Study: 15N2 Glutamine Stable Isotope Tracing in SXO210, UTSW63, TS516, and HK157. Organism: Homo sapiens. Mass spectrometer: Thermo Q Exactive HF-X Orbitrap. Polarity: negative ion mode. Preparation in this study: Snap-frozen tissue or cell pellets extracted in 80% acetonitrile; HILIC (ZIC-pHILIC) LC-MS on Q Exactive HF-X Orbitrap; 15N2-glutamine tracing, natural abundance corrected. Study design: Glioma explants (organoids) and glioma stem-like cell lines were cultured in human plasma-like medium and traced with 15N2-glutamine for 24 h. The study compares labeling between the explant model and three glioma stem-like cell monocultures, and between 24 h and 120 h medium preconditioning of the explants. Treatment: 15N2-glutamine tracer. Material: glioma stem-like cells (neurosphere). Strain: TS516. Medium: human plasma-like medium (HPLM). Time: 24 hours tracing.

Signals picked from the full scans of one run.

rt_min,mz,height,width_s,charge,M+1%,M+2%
10.46,260.873,2.5e5,9,-,-,-
10.46,196.885,2.1e5,5,-,-,-
10.46,374.814,1.9e5,6,-,-,-
10.46,456.808,1.8e5,5,-,-,-
10.46,195.926,1.7e5,5,-,-,-
10.46,312.894,1.5e5,10,-,-,-
10.46,494.763,1.0e5,6,-,-,-
10.46,176.933,1.0e5,5,-,-,-
10.46,217.948,8.6e4,8,-,-,-
10.46,218.885,8.2e4,5,-,-,-
10.46,294.886,6.8e4,3,-,-,-
10.46,314.896,6.0e4,14,-,-,-
10.46,270.839,5.4e4,5,-,-,-
10.46,240.937,5.1e4,13,-,-,-
10.46,338.855,4.8e4,9,-,-,-
10.46,223.028,4.2e4,33,-,-,-
10.46,314.889,4.1e4,14,-,-,-
10.46,308.048,4.1e4,7,-,-,-
10.46,98.937,4.0e4,5,-,-,-
10.48,200.945,4.2e5,12,-,-,-
10.48,218.944,3.5e5,7,-,-,-
10.48,276.847,3.4e5,9,-,-,-
10.48,238.891,3.0e5,8,-,-,-
10.48,134.916,2.9e5,9,-,-,-
10.48,79.957,2.4e5,8,-,-,-
10.48,472.781,2.2e5,6,-,-,-
10.48,352.833,1.9e5,6,-,-,-
10.48,354.061,1.8e5,10,1,14,-
10.48,175.937,1.6e5,6,-,-,-
10.48,358.840,1.6e5,6,-,-,-
10.48,604.070,1.2e5,9,-,-,-
10.48,396.796,1.1e5,6,-,-,-
10.48,488.756,1.1e5,5,-,-,-
10.48,224.849,1.0e5,12,-,-,-
10.48,418.778,9.8e4,7,-,-,-
10.48,374.824,9.6e4,9,-,-,-
10.48,390.788,8.3e4,6,-,-,-
10.48,356.888,7.8e4,6,-,-,-
10.48,294.993,7.1e4,6,-,-,-
10.48,430.863,7.1e4,12,-,-,-
